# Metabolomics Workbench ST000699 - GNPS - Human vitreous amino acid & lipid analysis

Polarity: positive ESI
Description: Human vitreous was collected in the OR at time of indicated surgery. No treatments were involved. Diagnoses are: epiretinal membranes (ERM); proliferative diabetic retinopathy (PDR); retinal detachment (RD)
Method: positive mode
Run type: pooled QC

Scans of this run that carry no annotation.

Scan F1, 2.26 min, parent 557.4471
> 301.2108=1000
> 557.4470=207
> 455.2094=29
> 437.2050=26
> 59.0631=25

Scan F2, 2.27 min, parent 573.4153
> 573.4138=1000
> 453.1819=641
> 471.1928=314
> 384.3179=110
> 532.1708=93
> 317.1865=57
> 383.3208=43
> 256.9605=40
> 412.3480=35
> 274.9749=32
> 513.2301=22
> 439.1397=19
> 513.3201=19
> 451.7269=18

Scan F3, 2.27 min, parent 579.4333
> 579.4307=1000
> 301.2119=604
> 537.2219=68
> 553.2265=65
> 519.2675=38
> 445.2029=38
> 519.2100=33
> 493.1933=33
> 519.2817=21
> 459.1950=17
> 475.2102=16
> 414.9906=15
> 561.3762=13

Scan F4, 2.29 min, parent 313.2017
> 295.1944=1000
> 313.2006=263
> 91.0548=211
> 149.0227=207
> 205.0841=109
> 296.2124=43
> 295.3168=34
> 167.0352=26
> 271.9368=25

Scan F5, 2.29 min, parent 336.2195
> 295.1979=1000
> 313.2039=326
> 319.2811=58
> 301.2104=56
> 256.9695=39

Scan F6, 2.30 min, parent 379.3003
> 379.2999=1000
> 249.0534=170
> 214.9511=108
> 335.1836=95
> 232.9642=75
> 258.9658=73
> 232.0711=50
> 258.9926=21
> 338.2584=12
> 276.9755=11

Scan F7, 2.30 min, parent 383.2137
> 301.2107=1000
> 119.0853=610
> 327.1396=288
> 83.0507=278
> 322.9863=165
> 211.0481=158
> 147.1149=133
> 147.0783=126
> 323.1766=110
> 241.1934=95
> 283.1487=93
> 223.0487=92
> 215.0868=90
> 81.0718=55

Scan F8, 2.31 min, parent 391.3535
> 149.0230=1000
> 167.0330=183
> 356.2879=147
> 279.1578=95
> 391.3575=85
> 59.0632=49
> 356.2479=43
> 177.0854=38
> 121.0254=37
> 71.0883=30
> 261.1464=28
> 113.1356=20

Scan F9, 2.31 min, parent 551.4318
> 534.2867=1000
> 551.4364=630
> 295.1949=591
> 119.0857=268
> 313.2055=228
> 120.0898=140
> 238.1670=115
> 237.1659=104
> 133.0643=94
> 400.2207=88
> 310.1313=73
> 309.1340=69
> 279.1238=62
> 414.1942=46

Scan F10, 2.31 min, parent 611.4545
> 295.1941=1000
> 551.4287=795
> 313.2030=420
> 355.2289=133
> 569.4353=123
> 551.1971=67
> 355.2101=47
> 331.2152=39
> 355.0691=27
> 549.6409=25
> 356.0755=20

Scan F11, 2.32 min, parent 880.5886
> 531.2712=1000
> 548.3002=385
> 350.3214=215
> 880.5766=154
> 151.0969=83
> 333.3011=83
> 119.0865=74
> 397.1945=54
> 411.1756=38
> 548.3289=29
> 263.1227=26

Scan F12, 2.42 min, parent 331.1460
> 331.1450=1000
> 220.1238=1000
> 235.1477=770
> 236.1215=210
> 149.0228=165
> 271.9396=156
> 314.1492=149
> 251.1393=129
> 150.0268=126
> 251.1531=106
> 205.1012=100
> 225.0694=83
> 91.0556=79
> 313.1217=70
